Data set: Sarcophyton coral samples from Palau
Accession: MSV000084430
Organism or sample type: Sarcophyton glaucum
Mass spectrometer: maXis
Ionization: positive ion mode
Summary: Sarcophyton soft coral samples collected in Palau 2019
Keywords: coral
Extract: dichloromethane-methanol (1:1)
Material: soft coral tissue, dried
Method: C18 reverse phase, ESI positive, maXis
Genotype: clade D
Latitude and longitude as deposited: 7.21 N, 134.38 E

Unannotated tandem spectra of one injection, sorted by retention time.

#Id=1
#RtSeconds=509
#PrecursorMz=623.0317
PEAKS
Masse 331.944 Int. 10
Masse 351.949 Int. 7
Masse 393.962 Int. 19
Masse 413.969 Int. 11
Masse 415.965 Int. 11
Masse 455.982 Int. 17
Masse 475.990 Int. 19
Masse 477.986 Int. 31
Masse 540.004 Int. 80
Masse 541.006 Int. 10
Masse 558.016 Int. 27
Masse 620.414 Int. 7
Masse 620.913 Int. 6
Masse 623.033 Int. 100

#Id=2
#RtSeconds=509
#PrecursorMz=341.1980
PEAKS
Masse 93.037 Int. 7
Masse 105.039 Int. 6
Masse 121.069 Int. 5
Masse 147.089 Int. 5
Masse 149.069 Int. 9
Masse 159.092 Int. 5
Masse 161.071 Int. 5
Masse 174.964 Int. 5
Masse 177.141 Int. 8
Masse 211.127 Int. 6
Masse 267.193 Int. 6
Masse 285.207 Int. 9
Masse 339.183 Int. 18
Masse 341.197 Int. 100

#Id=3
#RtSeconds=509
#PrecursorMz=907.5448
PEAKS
Masse 104.075 Int. 1
Masse 313.257 Int. 1
Masse 497.311 Int. 1
Masse 538.518 Int. 1
Masse 651.296 Int. 3
Masse 652.304 Int. 1
Masse 659.363 Int. 7
Masse 660.371 Int. 3
Masse 661.373 Int. 1
Masse 745.487 Int. 1
Masse 746.495 Int. 1
Masse 851.555 Int. 1
Masse 905.646 Int. 1
Masse 907.545 Int. 100

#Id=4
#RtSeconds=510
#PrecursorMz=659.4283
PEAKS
Masse 327.216 Int. 14
Masse 339.181 Int. 26
Masse 341.197 Int. 54
Masse 342.202 Int. 14
Masse 343.214 Int. 24
Masse 355.178 Int. 48
Masse 356.183 Int. 23
Masse 357.193 Int. 30
Masse 359.207 Int. 18
Masse 371.174 Int. 20
Masse 373.189 Int. 15
Masse 534.521 Int. 14
Masse 657.418 Int. 57
Masse 659.428 Int. 100

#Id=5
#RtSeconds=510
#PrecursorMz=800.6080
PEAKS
Masse 86.062 Int. 1
Masse 104.075 Int. 22
Masse 124.969 Int. 1
Masse 132.073 Int. 10
Masse 133.076 Int. 1
Masse 178.084 Int. 1
Masse 184.051 Int. 50
Masse 185.054 Int. 5
Masse 472.358 Int. 1
Masse 544.362 Int. 1
Masse 797.513 Int. 1
Masse 797.626 Int. 2
Masse 798.645 Int. 2
Masse 800.607 Int. 100

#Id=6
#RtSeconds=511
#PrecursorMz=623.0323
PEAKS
Masse 309.205 Int. 6
Masse 331.943 Int. 8
Masse 351.948 Int. 5
Masse 393.963 Int. 15
Masse 413.970 Int. 10
Masse 415.966 Int. 8
Masse 455.981 Int. 12
Masse 457.975 Int. 5
Masse 475.990 Int. 16
Masse 477.985 Int. 24
Masse 540.003 Int. 74
Masse 541.007 Int. 9
Masse 558.014 Int. 21
Masse 623.031 Int. 100

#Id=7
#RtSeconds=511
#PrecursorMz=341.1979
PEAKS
Masse 119.055 Int. 8
Masse 131.057 Int. 11
Masse 133.069 Int. 10
Masse 149.069 Int. 20
Masse 155.060 Int. 7
Masse 187.124 Int. 7
Masse 201.104 Int. 8
Masse 211.130 Int. 8
Masse 227.158 Int. 7
Masse 267.197 Int. 8
Masse 285.206 Int. 10
Masse 298.295 Int. 14
Masse 339.182 Int. 13
Masse 341.196 Int. 100

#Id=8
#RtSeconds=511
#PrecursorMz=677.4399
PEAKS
Masse 317.161 Int. 9
Masse 325.204 Int. 6
Masse 339.180 Int. 7
Masse 341.195 Int. 5
Masse 343.175 Int. 6
Masse 343.213 Int. 5
Masse 355.178 Int. 52
Masse 356.183 Int. 13
Masse 357.196 Int. 7
Masse 371.174 Int. 13
Masse 373.189 Int. 13
Masse 674.448 Int. 6
Masse 675.427 Int. 23
Masse 677.439 Int. 100

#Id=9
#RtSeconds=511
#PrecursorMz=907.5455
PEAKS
Masse 104.074 Int. 10
Masse 184.051 Int. 7
Masse 207.977 Int. 6
Masse 390.023 Int. 6
Masse 538.525 Int. 5
Masse 659.367 Int. 5
Masse 698.444 Int. 7
Masse 767.475 Int. 51
Masse 768.479 Int. 31
Masse 769.476 Int. 10
Masse 852.556 Int. 6
Masse 904.576 Int. 6
Masse 905.582 Int. 5
Masse 907.543 Int. 100

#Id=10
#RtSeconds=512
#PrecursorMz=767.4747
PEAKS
Masse 135.088 Int. 1
Masse 161.108 Int. 1
Masse 184.051 Int. 32
Masse 185.055 Int. 2
Masse 321.303 Int. 1
Masse 331.216 Int. 1
Masse 333.233 Int. 2
Masse 491.258 Int. 17
Masse 492.260 Int. 5
Masse 493.263 Int. 1
Masse 517.274 Int. 13
Masse 518.278 Int. 4
Masse 765.507 Int. 1
Masse 767.474 Int. 100

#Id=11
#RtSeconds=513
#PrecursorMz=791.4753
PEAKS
Masse 104.074 Int. 1
Masse 184.050 Int. 22
Masse 243.066 Int. 2
Masse 333.232 Int. 1
Masse 515.259 Int. 16
Masse 516.260 Int. 6
Masse 517.274 Int. 14
Masse 518.278 Int. 4
Masse 731.507 Int. 2
Masse 788.561 Int. 1
Masse 788.615 Int. 1
Masse 789.518 Int. 1
Masse 789.612 Int. 2
Masse 791.474 Int. 100

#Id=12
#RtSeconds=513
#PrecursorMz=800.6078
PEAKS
Masse 86.062 Int. 1
Masse 104.075 Int. 17
Masse 132.073 Int. 8
Masse 178.084 Int. 2
Masse 184.051 Int. 41
Masse 185.054 Int. 4
Masse 355.179 Int. 1
Masse 472.358 Int. 1
Masse 615.389 Int. 1
Masse 797.519 Int. 2
Masse 797.632 Int. 2
Masse 798.526 Int. 1
Masse 798.639 Int. 3
Masse 800.608 Int. 100

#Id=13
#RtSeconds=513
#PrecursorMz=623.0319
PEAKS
Masse 331.943 Int. 7
Masse 351.950 Int. 7
Masse 355.178 Int. 14
Masse 393.961 Int. 17
Masse 413.969 Int. 10
Masse 415.966 Int. 10
Masse 455.980 Int. 14
Masse 457.977 Int. 5
Masse 475.990 Int. 17
Masse 477.984 Int. 34
Masse 540.004 Int. 84
Masse 541.006 Int. 9
Masse 558.015 Int. 29
Masse 623.032 Int. 100

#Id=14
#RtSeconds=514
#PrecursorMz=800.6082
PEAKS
Masse 86.062 Int. 1
Masse 104.075 Int. 15
Masse 105.077 Int. 1
Masse 132.074 Int. 9
Masse 178.084 Int. 2
Masse 184.051 Int. 40
Masse 185.054 Int. 3
Masse 186.056 Int. 1
Masse 355.177 Int. 1
Masse 472.358 Int. 1
Masse 797.529 Int. 1
Masse 797.630 Int. 2
Masse 798.642 Int. 2
Masse 800.609 Int. 100

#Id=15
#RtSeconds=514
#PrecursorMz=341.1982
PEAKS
Masse 93.036 Int. 7
Masse 119.055 Int. 11
Masse 131.059 Int. 5
Masse 133.074 Int. 6
Masse 145.072 Int. 5
Masse 149.072 Int. 8
Masse 157.073 Int. 5
Masse 161.069 Int. 7
Masse 177.146 Int. 5
Masse 187.124 Int. 7
Masse 229.138 Int. 5
Masse 285.213 Int. 14
Masse 300.217 Int. 5
Masse 341.196 Int. 100

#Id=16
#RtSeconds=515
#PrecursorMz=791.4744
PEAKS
Masse 104.074 Int. 6
Masse 184.051 Int. 100
Masse 185.055 Int. 4
Masse 338.332 Int. 3
Masse 515.254 Int. 4
Masse 517.277 Int. 3
Masse 731.504 Int. 5
Masse 733.509 Int. 3
Masse 735.539 Int. 3
Masse 788.569 Int. 7
Masse 788.607 Int. 8
Masse 789.517 Int. 7
Masse 789.612 Int. 7
Masse 791.473 Int. 38

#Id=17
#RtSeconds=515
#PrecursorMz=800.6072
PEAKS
Masse 86.061 Int. 1
Masse 104.075 Int. 19
Masse 105.079 Int. 1
Masse 132.073 Int. 11
Masse 133.077 Int. 1
Masse 178.085 Int. 2
Masse 184.051 Int. 42
Masse 185.055 Int. 4
Masse 472.361 Int. 1
Masse 797.523 Int. 1
Masse 797.628 Int. 1
Masse 798.561 Int. 1
Masse 798.635 Int. 2
Masse 800.609 Int. 100

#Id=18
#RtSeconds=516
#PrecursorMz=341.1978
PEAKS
Masse 91.020 Int. 9
Masse 95.016 Int. 10
Masse 105.039 Int. 10
Masse 133.072 Int. 12
Masse 149.070 Int. 13
Masse 161.108 Int. 9
Masse 177.141 Int. 11
Masse 197.107 Int. 8
Masse 215.120 Int. 10
Masse 267.193 Int. 8
Masse 322.243 Int. 17
Masse 323.247 Int. 8
Masse 339.181 Int. 11
Masse 341.197 Int. 100

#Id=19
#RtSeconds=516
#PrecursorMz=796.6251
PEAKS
Masse 86.061 Int. 2
Masse 104.075 Int. 16
Masse 124.970 Int. 2
Masse 132.073 Int. 6
Masse 184.051 Int. 100
Masse 185.054 Int. 7
Masse 355.178 Int. 2
Masse 472.361 Int. 1
Masse 477.312 Int. 2
Masse 737.547 Int. 2
Masse 793.490 Int. 1
Masse 793.542 Int. 1
Masse 793.661 Int. 1
Masse 796.624 Int. 6

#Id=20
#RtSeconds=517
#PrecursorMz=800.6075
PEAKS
Masse 86.061 Int. 2
Masse 104.075 Int. 21
Masse 105.078 Int. 1
Masse 132.073 Int. 10
Masse 133.078 Int. 1
Masse 178.084 Int. 2
Masse 184.051 Int. 41
Masse 185.054 Int. 3
Masse 472.357 Int. 1
Masse 544.364 Int. 1
Masse 797.497 Int. 1
Masse 797.626 Int. 2
Masse 798.635 Int. 2
Masse 800.608 Int. 100

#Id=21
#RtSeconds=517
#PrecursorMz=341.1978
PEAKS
Masse 88.042 Int. 6
Masse 95.017 Int. 6
Masse 107.054 Int. 12
Masse 119.059 Int. 8
Masse 130.097 Int. 9
Masse 133.075 Int. 6
Masse 145.073 Int. 15
Masse 177.103 Int. 9
Masse 187.127 Int. 6
Masse 209.113 Int. 6
Masse 285.208 Int. 7
Masse 322.247 Int. 7
Masse 339.184 Int. 9
Masse 341.197 Int. 100

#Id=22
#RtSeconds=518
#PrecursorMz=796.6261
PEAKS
Masse 86.061 Int. 1
Masse 104.075 Int. 15
Masse 124.971 Int. 2
Masse 132.073 Int. 8
Masse 178.083 Int. 1
Masse 184.051 Int. 100
Masse 185.054 Int. 6
Masse 186.057 Int. 1
Masse 613.560 Int. 1
Masse 793.486 Int. 2
Masse 793.647 Int. 1
Masse 794.607 Int. 1
Masse 794.663 Int. 1
Masse 796.625 Int. 6

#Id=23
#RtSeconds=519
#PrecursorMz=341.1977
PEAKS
Masse 107.053 Int. 14
Masse 116.077 Int. 17
Masse 119.057 Int. 9
Masse 121.070 Int. 9
Masse 130.093 Int. 15
Masse 144.110 Int. 30
Masse 145.076 Int. 12
Masse 157.073 Int. 10
Masse 158.131 Int. 10
Masse 169.078 Int. 12
Masse 177.140 Int. 8
Masse 197.117 Int. 9
Masse 285.206 Int. 8
Masse 341.197 Int. 100

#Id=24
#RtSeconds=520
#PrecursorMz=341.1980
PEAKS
Masse 109.069 Int. 11
Masse 121.069 Int. 11
Masse 130.096 Int. 13
Masse 131.058 Int. 13
Masse 133.071 Int. 14
Masse 143.056 Int. 17
Masse 149.068 Int. 19
Masse 159.092 Int. 11
Masse 177.141 Int. 13
Masse 189.141 Int. 11
Masse 267.196 Int. 13
Masse 285.209 Int. 13
Masse 339.178 Int. 23
Masse 341.200 Int. 100

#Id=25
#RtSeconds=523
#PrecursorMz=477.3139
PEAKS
Masse 109.070 Int. 8
Masse 135.015 Int. 8
Masse 153.029 Int. 42
Masse 171.041 Int. 60
Masse 172.048 Int. 9
Masse 253.057 Int. 10
Masse 305.154 Int. 12
Masse 341.197 Int. 8
Masse 365.188 Int. 22
Masse 417.290 Int. 10
Masse 418.292 Int. 8
Masse 474.346 Int. 11
Masse 475.341 Int. 10
Masse 477.315 Int. 100

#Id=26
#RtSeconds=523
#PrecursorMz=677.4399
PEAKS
Masse 149.070 Int. 3
Masse 317.156 Int. 3
Masse 338.330 Int. 11
Masse 339.181 Int. 6
Masse 341.196 Int. 8
Masse 355.178 Int. 16
Masse 356.185 Int. 4
Masse 357.192 Int. 4
Masse 371.175 Int. 3
Masse 373.188 Int. 25
Masse 374.192 Int. 3
Masse 674.453 Int. 3
Masse 675.431 Int. 9
Masse 677.439 Int. 100

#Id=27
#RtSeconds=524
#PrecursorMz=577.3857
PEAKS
Masse 171.094 Int. 1
Masse 289.165 Int. 1
Masse 297.171 Int. 2
Masse 327.150 Int. 1
Masse 339.184 Int. 3
Masse 341.162 Int. 1
Masse 355.178 Int. 25
Masse 356.183 Int. 4
Masse 357.194 Int. 100
Masse 358.197 Int. 21
Masse 359.197 Int. 1
Masse 575.392 Int. 4
Masse 577.385 Int. 7

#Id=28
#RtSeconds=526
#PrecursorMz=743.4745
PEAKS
Masse 133.072 Int. 1
Masse 184.051 Int. 46
Masse 185.055 Int. 2
Masse 309.229 Int. 3
Masse 313.263 Int. 2
Masse 331.212 Int. 1
Masse 489.245 Int. 1
Masse 491.256 Int. 13
Masse 492.261 Int. 5
Masse 493.273 Int. 12
Masse 494.279 Int. 3
Masse 495.289 Int. 2
Masse 561.451 Int. 2
Masse 743.474 Int. 100

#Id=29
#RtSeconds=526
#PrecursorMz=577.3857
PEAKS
Masse 147.090 Int. 2
Masse 171.091 Int. 2
Masse 270.143 Int. 2
Masse 286.141 Int. 2
Masse 339.185 Int. 3
Masse 346.783 Int. 2
Masse 355.178 Int. 30
Masse 356.183 Int. 7
Masse 357.194 Int. 100
Masse 358.197 Int. 22
Masse 359.201 Int. 2
Masse 373.190 Int. 3
Masse 575.418 Int. 4
Masse 577.384 Int. 17

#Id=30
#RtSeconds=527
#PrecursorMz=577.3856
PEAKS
Masse 119.057 Int. 2
Masse 133.073 Int. 2
Masse 199.126 Int. 2
Masse 261.171 Int. 2
Masse 287.148 Int. 3
Masse 339.180 Int. 6
Masse 341.201 Int. 3
Masse 355.178 Int. 33
Masse 356.183 Int. 11
Masse 357.193 Int. 100
Masse 358.199 Int. 17
Masse 359.204 Int. 6
Masse 575.412 Int. 7
Masse 577.388 Int. 20
